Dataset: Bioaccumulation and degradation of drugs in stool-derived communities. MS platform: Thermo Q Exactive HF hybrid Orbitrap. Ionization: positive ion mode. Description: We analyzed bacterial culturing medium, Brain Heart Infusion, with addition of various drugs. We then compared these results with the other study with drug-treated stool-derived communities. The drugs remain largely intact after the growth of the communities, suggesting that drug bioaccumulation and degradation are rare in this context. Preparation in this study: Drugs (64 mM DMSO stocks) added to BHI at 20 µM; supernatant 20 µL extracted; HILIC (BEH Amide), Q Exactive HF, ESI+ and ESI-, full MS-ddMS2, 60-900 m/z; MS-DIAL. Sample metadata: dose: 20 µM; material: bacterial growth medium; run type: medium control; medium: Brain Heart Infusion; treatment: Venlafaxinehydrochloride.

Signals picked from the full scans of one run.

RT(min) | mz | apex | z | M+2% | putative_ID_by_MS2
0.60 | 256.9600 | 6.3e7 | 1 | 8 |
0.60 | 63.9982 | 2.7e7 | - | - |
0.61 | 157.0352 | 8.2e8 | 1 | 9 | C4H13O2S2+
0.61 | 158.0346 | 1.4e7 | - | - |
0.61 | 80.0250 | 1.4e8 | 1 | 6 |
0.62 | 80.0210 | 5.2e7 | - | - |
0.63 | 61.0112 | 2.3e7 | - | - |
0.63 | 120.0480 | 1.0e7 | - | - |
0.64 | 79.0216 | 5.6e9 | - | - |
0.64 | 81.0175 | 3.0e8 | 1 | - |
0.64 | 123.0555 | 9.9e7 | 1 | - | Nicotinamide, C6H6N2O [M+H]+
0.65 | 183.1129 | 6.3e6 | - | - | C9H15N2O2+
0.65 | 273.9501 | 5.5e6 | - | - |
0.67 | 110.0603 | 3.4e7 | 1 | - | C6H8NO+
0.67 | 79.0348 | 2.1e7 | - | - |
0.67 | 79.0093 | 2.0e7 | - | - |
0.67 | 79.0264 | 9.8e6 | - | - |
0.67 | 81.0174 | 2.3e8 | - | - |
0.67 | 79.0251 | 2.0e7 | - | - |
0.68 | 80.0250 | 7.2e7 | - | - |
0.68 | 261.1234 | 2.2e7 | 1 | - | cyclo(tyrosyl-prolyl), C14H16N2O3 [M+H]+
0.69 | 199.1078 | 1.0e7 | 1 | - |
0.69 | 167.0816 | 5.3e6 | - | - | C8H11N2O2+
0.69 | 218.1387 | 5.3e6 | 1 | - | C10H20NO4+
0.70 | 79.0217 | 2.0e9 | - | - |
0.70 | 126.0551 | 9.5e6 | 1 | - | C6H8NO2+
0.70 | 169.0972 | 7.0e6 | - | - | C8H13N2O2+
0.72 | 86.0605 | 3.1e7 | 1 | - |
0.72 | 146.0813 | 2.3e7 | 1 | - |
0.72 | 155.0816 | 7.3e6 | 1 | - |
0.73 | 79.0348 | 6.1e6 | - | - |
0.75 | 193.1701 | 8.0e6 | 1 | - | C12H21N2+
0.76 | 98.0604 | 7.5e6 | - | - |
0.77 | 74.0969 | 5.7e6 | 1 | - |
0.77 | 169.0761 | 5.4e6 | - | - |
0.78 | 179.1544 | 1.6e7 | 1 | - |
0.78 | 182.1289 | 6.7e6 | - | - |
0.78 | 205.1701 | 4.9e6 | 1 | - |
0.79 | 182.9852 | 2.8e7 | - | - |
0.79 | 314.2075 | 1.2e7 | 1 | - | C15H28N3O4+
0.79 | 140.0707 | 9.6e6 | 1 | - | C7H10NO2+
0.79 | 141.9587 | 9.5e6 | - | - |
0.79 | 69.5520 | 6.1e6 | - | - |
0.80 | 110.0203 | 4.9e6 | - | - |
0.81 | 213.1387 | 7.6e6 | 1 | - | C14H17N2+
0.81 | 278.2114 | 1.6e9 | 1 | 2 | C17H28NO2+
0.81 | 69.5520 | 1.8e7 | - | - |
0.81 | 69.5533 | 1.2e7 | - | - |
0.82 | 165.1387 | 2.6e7 | 1 | - | C10H17N2+
0.82 | 132.1020 | 1.4e7 | - | - |
0.82 | 191.1543 | 9.6e6 | 1 | - | C12H19N2+
0.82 | 248.2010 | 8.7e6 | - | - | C16H26NO+
0.83 | 293.1130 | 7.3e6 | - | - |
0.84 | 199.1230 | 9.4e6 | 1 | - | C13H15N2+
0.85 | 157.0972 | 5.1e6 | 1 | - | C7H13N2O2+
0.87 | 250.1163 | 7.4e6 | 1 | - |
0.87 | 185.0921 | 5.1e6 | - | - |
0.87 | 298.0969 | 9.1e7 | 1 | 4 | 5'-methylthioadenosine, C11H15N5O3S [M+H]+
0.87 | 151.1230 | 3.1e7 | 1 | - | C9H15N2+
0.87 | 260.2010 | 2.1e7 | - | - | C17H26NO+
0.87 | 211.1077 | 1.1e7 | 1 | - | C10H15N2O3+
0.88 | 228.1344 | 5.6e7 | 1 | - | C10H18N3O3+
0.88 | 278.2256 | 6.9e6 | - | - |
0.90 | 132.1020 | 1.4e7 | - | - | C6H14NO2+
0.90 | 124.0871 | 7.1e6 | - | - | C6H10N3+
0.91 | 213.1234 | 5.8e6 | 1 | - |
0.92 | 243.1341 | 8.2e6 | 1 | - | C11H19N2O4+
0.93 | 185.1074 | 9.8e6 | 1 | 2 | C12H13N2+
0.93 | 262.1188 | 5.8e6 | 1 | - | C13H16N3O3+
0.94 | 186.0762 | 6.4e6 | 1 | - | C8H12NO4+
0.94 | 61.0402 | 5.3e6 | - | - |
0.96 | 79.0217 | 7.1e7 | - | - |
0.96 | 220.1181 | 6.3e7 | 1 | 1 | pantothenic acid, C9H17NO5 [M+H]+
0.96 | 242.1001 | 7.3e6 | 1 | - |
0.96 | 183.0917 | 6.0e6 | - | - |
0.98 | 124.0871 | 7.2e6 | - | - |
0.99 | 242.1500 | 7.2e7 | - | - |
0.99 | 199.1079 | 3.8e7 | 1 | - | C9H15N2O3+
0.99 | 225.1235 | 1.3e7 | 1 | - | C11H17N2O3+
0.99 | 255.0064 | 5.1e6 | 1 | 12 |
1.00 | 411.2605 | 2.1e7 | 1 | 3 | C20H35N4O5+
1.00 | 264.1321 | 1.3e7 | 1 | - |
1.00 | 175.1079 | 1.1e7 | 1 | - |
1.00 | 88.1125 | 5.3e6 | - | - |
1.01 | 79.0217 | 6.5e7 | - | - |
1.01 | 132.1021 | 2.3e7 | 1 | - | C6H14NO2+
1.01 | 185.0922 | 1.2e7 | 1 | - |
1.01 | 243.1539 | 5.6e6 | - | - |
1.04 | 124.0395 | 3.6e7 | 1 | - | C6H6NO2+
1.04 | 276.1345 | 7.2e6 | - | - | C14H18N3O3+
1.06 | 124.0871 | 7.9e6 | - | - | C6H10N3+
1.06 | 215.1391 | 5.0e6 | - | - |
1.06 | 214.1187 | 1.5e7 | 1 | - | C9H16N3O3+
1.06 | 330.2026 | 1.2e7 | 1 | - | C15H28N3O5+
1.06 | 427.2554 | 9.1e6 | 1 | - | C20H35N4O6+
1.06 | 246.0909 | 5.6e6 | - | - | C9H16N3O3S+
1.07 | 227.1027 | 4.7e7 | 1 | 1 |
1.07 | 102.1281 | 1.1e7 | - | - | C6H16N+
1.07 | 209.0922 | 8.3e6 | 1 | - | C10H13N2O3+
1.08 | 140.0819 | 8.0e6 | 1 | - | C6H10N3O+
1.11 | 150.0775 | 6.6e6 | 1 | - |
1.11 | 88.1125 | 5.0e6 | - | - |
1.11 | 79.0217 | 4.9e7 | - | - |
1.11 | 195.1493 | 5.8e6 | 1 | - | C11H19N2O+
1.12 | 137.1074 | 2.4e7 | - | - | C8H13N2+
1.12 | 229.1184 | 5.3e6 | 1 | - |
1.14 | 170.0812 | 2.1e7 | 1 | 2 | pyridoxine, C8H11NO3 [M+H]+
1.14 | 178.1339 | 1.0e7 | 1 | - | C10H16N3+
1.14 | 171.0765 | 6.0e6 | 1 | - |
1.15 | 212.1030 | 6.4e7 | 1 | - | C9H14N3O3+
1.15 | 79.0217 | 4.9e7 | - | - |
1.15 | 195.0766 | 2.3e7 | 1 | - | C9H11N2O3+
1.15 | 226.1187 | 1.6e7 | 1 | - | C10H16N3O3+
1.18 | 184.1082 | 9.7e6 | 1 | - | C8H14N3O2+
1.20 | 137.1074 | 4.3e7 | 1 | - | C8H13N2+
1.21 | 245.0956 | 6.1e7 | 1 | 4 | C10H17N2O3S+
1.21 | 149.1074 | 9.4e6 | 1 | - | C9H13N2+
1.21 | 181.0972 | 8.6e6 | 1 | - | C9H13N2O2+
1.21 | 88.1125 | 6.8e6 | 1 | - |
1.21 | 290.1533 | 5.6e6 | 1 | - | C12H24N3O3S+
1.21 | 282.1198 | 5.0e6 | 1 | - |
1.22 | 124.0871 | 9.1e6 | - | - | C6H10N3+
1.24 | 79.0217 | 4.0e7 | - | - |
1.25 | 196.1697 | 2.0e7 | - | - | C12H22NO+
1.25 | 147.0765 | 7.7e6 | 1 | - |
1.25 | 276.1344 | 4.3e7 | 1 | 1 | C14H18N3O3+
1.25 | 228.1344 | 8.2e6 | 1 | - | C10H18N3O3+
1.25 | 259.1078 | 5.2e6 | 1 | - |
1.26 | 86.0605 | 1.0e7 | 1 | - | C4H8NO+
1.29 | 206.1025 | 1.3e7 | - | - | C8H16NO5+
1.32 | 183.1129 | 7.3e6 | - | - |
1.33 | 198.1853 | 8.1e6 | - | - | C12H24NO+
1.34 | 123.0918 | 3.0e7 | 1 | - | C7H11N2+
1.34 | 102.1281 | 7.1e6 | - | - | C6H16N+
1.35 | 167.1180 | 5.6e6 | 1 | - | C9H15N2O+
1.37 | 227.1026 | 2.5e7 | 1 | 1 |
1.37 | 118.0864 | 7.6e6 | - | - |
1.39 | 79.0217 | 2.6e7 | - | - |
1.39 | 135.0918 | 8.4e6 | 1 | - |
1.39 | 427.2553 | 6.6e6 | 1 | 3 | C20H35N4O6+
1.41 | 234.0850 | 5.9e6 | 1 | 3 | C9H13N3NaO3+
1.43 | 158.0812 | 2.9e7 | 1 | - | C7H12NO3+
1.43 | 79.0217 | 2.9e7 | - | - |
1.45 | 74.0969 | 4.9e6 | - | - |
1.46 | 212.1030 | 6.6e7 | 1 | 1 | C9H14N3O3+
1.51 | 118.0865 | 5.3e6 | - | - |
1.54 | 184.0639 | 3.4e7 | 1 | 4 | C5H14NO4S+
1.55 | 245.0956 | 3.5e7 | 1 | 4 | C10H17N2O3S+
1.56 | 109.0763 | 1.8e7 | - | - | C6H9N2+
1.56 | 122.0966 | 1.2e7 | - | - | C8H12N+
1.56 | 136.0619 | 2.4e7 | - | - | C5H6N5+
1.56 | 88.1125 | 1.5e7 | 1 | - | C5H14N+
1.56 | 226.1187 | 1.3e7 | 1 | - | C10H16N3O3+
1.56 | 124.0871 | 1.2e7 | 1 | - | C6H10N3+
1.58 | 136.0618 | 1.9e8 | - | - | C5H6N5+
1.58 | 79.0217 | 2.4e7 | - | - |
1.59 | 109.0763 | 1.9e7 | 1 | - | C6H9N2+
1.60 | 94.0655 | 4.9e6 | 1 | - | C6H8N+
1.60 | 79.0217 | 2.5e7 | - | - |
1.60 | 88.1125 | 8.6e6 | - | - | C5H14N+
1.61 | 137.0651 | 2.2e7 | - | - |
1.61 | 328.1868 | 1.1e7 | 1 | 2 | C15H26N3O5+
1.63 | 136.0618 | 3.8e8 | 1 | - | C5H6N5+
1.63 | 243.1340 | 6.2e7 | 1 | 1 |
1.63 | 378.1886 | 1.1e7 | 1 | - |
1.63 | 485.2610 | 9.1e6 | 1 | - |
1.63 | 137.0589 | 7.3e6 | 1 | - |
1.63 | 153.1023 | 7.2e6 | 1 | - | C8H13N2O+
1.64 | 137.0458 | 1.2e7 | - | - |
1.65 | 105.0702 | 3.1e7 | 1 | - | C8H9+
1.65 | 122.0966 | 2.2e7 | 1 | - | C8H12N+
1.66 | 194.1653 | 7.9e6 | 1 | - | C11H20N3+
1.67 | 137.0459 | 1.8e8 | - | - |
1.67 | 272.1004 | 1.5e7 | 1 | - |
1.67 | 219.0799 | 1.5e7 | - | - | C8H15N2O3S+
1.67 | 186.0874 | 5.5e6 | 1 | - | C7H12N3O3+
1.68 | 159.0278 | 5.6e6 | 1 | - |
1.68 | 74.0969 | 5.4e6 | - | - |
1.68 | 273.0845 | 5.0e6 | 1 | - | C10H9N8O2+
1.70 | 138.0492 | 1.1e7 | - | - |
1.70 | 404.1427 | 3.3e7 | 1 | 3 |
1.70 | 164.0819 | 3.0e7 | 1 | - | C8H10N3O+
1.70 | 102.1280 | 1.4e7 | 1 | - | C6H16N+
1.70 | 206.1024 | 1.3e7 | 1 | - | C8H16NO5+
1.70 | 124.0871 | 9.9e6 | - | - | C6H10N3+
1.70 | 74.0969 | 6.5e6 | 1 | - |
1.72 | 268.1040 | 5.0e8 | 1 | 1 |
1.72 | 250.1047 | 1.1e7 | - | - |
1.72 | 200.1030 | 1.0e7 | 1 | - | C8H14N3O3+
1.72 | 183.0764 | 6.3e6 | 1 | - |
1.72 | 67.0252 | 5.6e6 | - | - |
1.72 | 381.1629 | 5.3e6 | 1 | - |
1.72 | 269.1012 | 5.2e6 | - | - |
1.73 | 223.1440 | 5.7e6 | 1 | - | C12H19N2O2+
1.74 | 102.1280 | 1.6e7 | - | - | C6H16N+
1.74 | 79.0217 | 2.0e7 | - | - |
1.74 | 95.0607 | 1.4e7 | 1 | - |
1.74 | 83.0608 | 5.0e6 | - | - |
1.75 | 117.0852 | 8.0e6 | - | - |
1.76 | 114.0663 | 1.4e9 | 1 | - | C4H8N3O+
1.76 | 227.1250 | 3.2e8 | 1 | - |
1.76 | 115.0697 | 6.3e7 | 1 | - |
1.76 | 79.0217 | 1.7e7 | - | - |
1.76 | 115.0634 | 1.5e7 | 1 | - |
1.76 | 172.1193 | 6.4e6 | 1 | - | C6H14N5O+
1.76 | 228.1221 | 6.2e6 | - | - |
1.76 | 60.0449 | 5.4e6 | - | - |
1.76 | 129.1023 | 1.5e7 | 1 | - | C6H13N2O+
1.76 | 99.0920 | 6.6e6 | 1 | - | C5H11N2+
1.77 | 86.0968 | 1.3e7 | 1 | - | C5H12N+
1.77 | 84.0812 | 1.1e7 | 1 | - | C5H10N+
1.78 | 104.1072 | 1.9e9 | - | - | C5H14NO [M]+
1.81 | 105.1106 | 1.5e8 | 1 | - |
1.81 | 113.1637 | 1.6e7 | 1 | - |
1.82 | 104.1072 | 2.6e9 | 1 | - | C5H14NO [M]+
1.82 | 167.0928 | 8.4e6 | 1 | - | C7H11N4O+
1.82 | 167.1179 | 5.5e6 | - | - |
1.83 | 214.0897 | 3.9e7 | - | - |
1.84 | 139.0866 | 5.9e6 | - | - | C7H11N2O+
1.85 | 409.2446 | 7.1e6 | 1 | - | C20H33N4O5+
1.86 | 88.1125 | 9.9e6 | 1 | - |
1.86 | 79.0217 | 1.4e7 | 1 | 6 |
1.86 | 140.0819 | 8.3e6 | 1 | - |
1.86 | 156.0769 | 5.6e6 | 1 | - | C6H10N3O2+
1.87 | 194.1653 | 1.7e7 | 1 | - | C11H20N3+
1.87 | 211.1190 | 7.1e6 | 1 | - | C9H15N4O2+
1.88 | 124.0871 | 1.3e7 | - | - | C6H10N3+
1.88 | 84.0812 | 5.0e6 | - | - |
1.88 | 602.2646 | 6.6e6 | 1 | 8 | C29H40N5O7S+
1.88 | 340.1869 | 5.8e6 | 1 | - |
1.89 | 132.1020 | 1.1e7 | - | - | C6H14NO2+
1.89 | 88.1127 | 6.5e6 | - | - |
1.90 | 166.0725 | 1.6e7 | 1 | - |
1.90 | 277.1185 | 1.3e7 | 1 | - |
1.90 | 358.2702 | 9.1e6 | 1 | - |
1.90 | 314.1711 | 7.4e6 | 1 | - | C14H24N3O5+
1.90 | 88.0761 | 5.0e6 | 1 | - |
1.90 | 85.1326 | 2.0e7 | 1 | - |
1.90 | 154.0724 | 1.4e7 | 1 | - | C5H7N5O [M+H]+
1.90 | 292.1293 | 1.2e7 | 1 | 1 | C14H18N3O4+
1.91 | 229.1184 | 7.9e7 | 1 | 1 | C10H17N2O4+
1.91 | 156.1133 | 5.4e6 | 1 | - | C7H14N3O+
1.92 | 85.1326 | 4.2e7 | 1 | - |
1.92 | 279.1705 | 1.9e7 | 1 | 2 |
1.92 | 457.2297 | 1.6e7 | 1 | 3 | C20H33N4O8+
1.92 | 174.1126 | 8.0e6 | 1 | - | C8H16NO3+
1.92 | 121.0650 | 5.8e6 | 1 | - | C8H9O+
1.94 | 121.0650 | 9.9e6 | 1 | - | C8H9O+
1.95 | 316.1293 | 2.0e7 | - | - |
1.96 | 183.1129 | 1.2e7 | 1 | - |
1.97 | 376.2233 | 1.2e7 | 1 | 3 |
1.97 | 209.1286 | 9.7e6 | 1 | - | C11H17N2O2+
1.97 | 126.0663 | 5.7e6 | 1 | - |
1.97 | 74.0718 | 3.4e7 | 1 | - |
1.97 | 194.1653 | 1.4e7 | 1 | - | C11H20N3+
1.97 | 255.1704 | 1.3e7 | 1 | - | C13H23N2O3+
1.97 | 90.0917 | 4.8e6 | 1 | - |
1.98 | 74.0717 | 3.5e7 | 1 | - |
1.98 | 344.2546 | 1.2e7 | 1 | 2 |
1.99 | 251.1503 | 2.5e8 | 1 | 1 |
1.99 | 130.0976 | 2.4e8 | 1 | - | C5H12N3O+
1.99 | 112.0872 | 2.6e7 | 1 | - |
1.99 | 70.0657 | 2.3e7 | 1 | - |
1.99 | 289.1547 | 7.5e6 | 1 | - | C16H21N2O3+
1.99 | 211.1442 | 7.4e6 | 1 | - |
2.00 | 496.2770 | 3.7e7 | 1 | 5 | C23H38N5O7+
2.00 | 127.1232 | 1.6e7 | 1 | - |
2.00 | 79.0217 | 1.1e7 | - | - |
2.00 | 84.0812 | 7.1e6 | 1 | - |
2.01 | 104.1073 | 6.6e6 | - | - | C5H14NO [M]+
2.01 | 317.1345 | 1.1e7 | 1 | - | C13H21N2O7+
2.01 | 237.1234 | 5.7e6 | 1 | - | C12H17N2O3+
2.02 | 308.1718 | 2.2e7 | 1 | 2 |
2.02 | 342.2389 | 1.2e7 | 1 | 2 | diprotin A, C17H31N3O4 [M+H]+
2.02 | 180.1496 | 7.3e6 | 1 | - | C10H18N3+
2.03 | 245.1860 | 1.7e8 | 1 | 1 | C12H25N2O3+
2.03 | 112.0508 | 5.0e7 | 1 | - |
2.03 | 74.0605 | 2.8e7 | 1 | - |
2.03 | 79.0217 | 9.9e6 | - | - |
2.03 | 356.2293 | 6.1e6 | 1 | - |
2.03 | 197.1286 | 4.9e6 | 1 | - | C10H17N2O2+
2.04 | 473.2763 | 3.0e7 | 1 | 4 | C25H37N4O5+
2.04 | 74.0605 | 3.4e7 | 1 | - |
2.05 | 265.1548 | 7.3e6 | 1 | - |
2.05 | 318.2178 | 6.0e6 | 1 | - |
2.06 | 285.1348 | 2.2e7 | 1 | - |
2.06 | 889.4822 | 1.2e7 | 1 | 14 |
2.06 | 237.1347 | 7.9e6 | 1 | - | C11H17N4O2+
2.08 | 308.1718 | 1.2e7 | 1 | - |
2.08 | 242.1136 | 7.6e6 | 1 | - | C10H16N3O4+
2.08 | 261.0905 | 1.5e7 | 1 | 4 | C10H17N2O4S+
2.08 | 269.1067 | 1.4e7 | 1 | 4 | C11H17N4O2S+
2.08 | 330.2389 | 7.4e6 | 1 | - |
2.09 | 279.1704 | 2.4e7 | 1 | - |
2.09 | 318.1813 | 5.5e6 | 1 | - |
2.10 | 505.3022 | 1.1e7 | 1 | 6 |
2.10 | 263.1424 | 7.5e6 | 1 | - | C11H23N2O3S+
2.11 | 427.2916 | 2.3e7 | 1 | 4 | C21H39N4O5+
2.11 | 137.0458 | 8.8e6 | 1 | - |
2.11 | 241.1546 | 4.9e6 | 1 | - | C12H21N2O3+
2.11 | 160.1332 | 1.8e7 | 1 | - | C8H18NO2+
2.11 | 661.4033 | 6.3e6 | 1 | - | C32H53N8O7+
2.11 | 230.1134 | 5.6e6 | - | - |
2.12 | 235.1188 | 1.5e9 | 1 | 1 |
2.12 | 236.1162 | 1.8e7 | - | - |
2.12 | 469.2307 | 1.2e7 | 1 | - | C22H29N8O4+
2.13 | 627.3501 | 2.9e7 | 1 | 8 |
2.13 | 237.1346 | 2.6e7 | 1 | - |
2.13 | 328.2231 | 1.1e7 | 1 | - |
2.14 | 270.1925 | 7.2e7 | 1 | 1 | C12H24N5O2+
2.14 | 111.0443 | 2.1e7 | 1 | - | C6H7O2+
2.14 | 60.0562 | 1.6e7 | - | - |
2.15 | 116.0821 | 1.2e7 | 1 | - | C4H10N3O+
2.15 | 146.1176 | 1.0e7 | 1 | - | C7H16NO2+
2.16 | 439.2916 | 1.7e7 | 1 | 4 | C22H39N4O5+
2.16 | 229.0971 | 5.4e6 | 1 | - |
2.17 | 491.2867 | 3.5e7 | 1 | 5 |
2.17 | 231.1126 | 1.3e7 | 1 | - |
2.17 | 79.0217 | 8.0e6 | - | - |
2.17 | 195.1129 | 5.5e6 | 1 | - | C10H15N2O2+
2.18 | 316.2231 | 4.8e6 | 1 | - | C15H30N3O4+
2.18 | 242.1863 | 4.9e7 | 1 | 1 | C12H24N3O2+
2.18 | 362.2079 | 5.6e6 | 1 | - |
2.19 | 627.3724 | 7.0e6 | 1 | - |
2.19 | 382.2200 | 6.5e6 | 1 | - |
2.20 | 152.0567 | 1.4e8 | 1 | - | C5H6N5O+
2.20 | 397.2084 | 6.0e7 | 1 | 3 | C18H29N4O6+
2.20 | 558.3290 | 1.9e7 | 1 | 7 |
2.20 | 304.1768 | 2.9e7 | 1 | - |
2.20 | 288.1489 | 9.9e6 | 1 | - |
2.20 | 304.1659 | 4.9e6 | 1 | - | C16H22N3O3+
2.21 | 265.1548 | 1.3e7 | 1 | - | Valylphenylalanine, C14H20N2O3 [M+H]+
2.22 | 231.1704 | 1.1e8 | 1 | 1 | C11H23N2O3+
2.22 | 530.2979 | 3.6e7 | 1 | 6 | C27H40N5O6+
2.22 | 300.1555 | 1.1e7 | 1 | - | C13H22N3O5+
2.23 | 212.1030 | 2.1e7 | 1 | - | C9H14N3O3+
2.23 | 256.1768 | 1.9e7 | 1 | 1 | C11H22N5O2+
2.23 | 301.1296 | 8.7e6 | 1 | - | C15H17N4O3+
2.25 | 192.0867 | 5.8e7 | 1 | 1 | C7H14NO5+
2.25 | 393.2232 | 8.9e6 | 1 | - | C17H33N2O8+
2.25 | 295.1652 | 6.3e6 | 1 | - | C15H23N2O4+
2.25 | 217.0971 | 7.5e6 | 1 | - |
2.25 | 263.1425 | 6.0e6 | - | - |
2.26 | 254.1611 | 1.1e9 | 1 | 1 |
2.26 | 255.1585 | 1.2e7 | - | - |
2.26 | 63.5395 | 1.2e7 | - | - |
2.26 | 195.1129 | 1.0e7 | 1 | - | C10H15N2O2+
2.27 | 209.1034 | 9.9e7 | 1 | - | C9H13N4O2+
2.27 | 276.1708 | 1.2e7 | 1 | - | C15H22N3O2+
2.27 | 63.5406 | 8.0e6 | - | - |
2.27 | 129.1024 | 2.9e7 | 1 | - |
2.27 | 328.2232 | 2.5e7 | 1 | - |
2.27 | 366.1791 | 1.6e7 | 1 | 6 |
2.28 | 385.2447 | 9.7e7 | 1 | 3 | C18H33N4O5+
2.28 | 423.2006 | 4.8e7 | 1 | 7 |
2.28 | 243.0531 | 1.7e7 | 1 | - |
2.28 | 247.0593 | 8.5e6 | - | - |
2.28 | 461.2430 | 5.0e6 | 1 | - |
2.28 | 205.0973 | 2.3e8 | 1 | - |
2.28 | 188.0707 | 9.8e7 | 1 | - |
2.28 | 103.0545 | 2.8e7 | 1 | - |
2.28 | 461.1565 | 9.4e6 | 1 | 20 |
2.28 | 118.0654 | 9.2e6 | 1 | 7 |
2.28 | 149.0598 | 6.9e6 | 1 | - |
2.29 | 166.0863 | 1.3e9 | 1 | - | Phenylalanine, C9H11NO2 [M+H]+
2.29 | 120.0810 | 3.7e8 | 1 | - | C8H10N+
2.29 | 281.0090 | 1.7e7 | 1 | 12 |
2.29 | 131.0493 | 7.3e6 | - | - | C9H7O+
2.29 | 107.0494 | 5.1e6 | - | - |
2.29 | 167.0833 | 4.9e6 | - | - |
2.30 | 241.9981 | 9.4e7 | 1 | 15 |
2.30 | 445.0330 | 9.0e6 | 1 | 18 |
2.30 | 293.1609 | 8.8e6 | 1 | - |
2.30 | 228.1707 | 1.9e7 | 1 | - | C11H22N3O2+
2.30 | 122.9247 | 1.8e7 | - | - |
2.30 | 292.1171 | 1.4e7 | 1 | 8 |
2.30 | 325.9596 | 7.3e6 | - | - |
2.32 | 86.0968 | 4.0e8 | 1 | - |
2.32 | 208.0138 | 5.5e7 | 1 | 16 |
2.32 | 291.9751 | 7.3e6 | - | - |
2.32 | 377.0644 | 4.8e6 | - | - |
2.32 | 132.1020 | 2.1e9 | 1 | - | C6H14NO2+
2.32 | 133.1054 | 1.3e8 | 1 | - |
2.33 | 263.1391 | 8.6e6 | 1 | - |
2.34 | 226.1551 | 1.1e8 | 1 | - | C11H20N3O2+
2.35 | 320.1720 | 1.2e7 | - | - | C15H22N5O3+
2.36 | 229.1548 | 2.2e8 | 1 | 1 |
2.36 | 267.1107 | 1.5e7 | 1 | 8 |
2.36 | 86.0968 | 2.2e8 | 1 | - |
2.36 | 340.1634 | 5.5e6 | 1 | - | C14H27KN3O4+
2.37 | 195.0878 | 2.0e7 | 1 | - | C8H11N4O2+
2.37 | 132.1052 | 1.8e7 | - | - |
2.37 | 69.0704 | 1.3e7 | - | - |
2.37 | 132.1085 | 1.2e7 | - | - |
2.37 | 212.1031 | 8.5e6 | 1 | - | C9H14N3O3+
2.37 | 207.1420 | 8.0e6 | 1 | - |
2.37 | 302.2075 | 7.5e6 | 1 | - |
2.37 | 322.1763 | 6.1e6 | 1 | - |
2.38 | 86.0968 | 4.1e8 | 1 | - |
2.38 | 148.0969 | 1.7e7 | - | - | C6H14NO3+
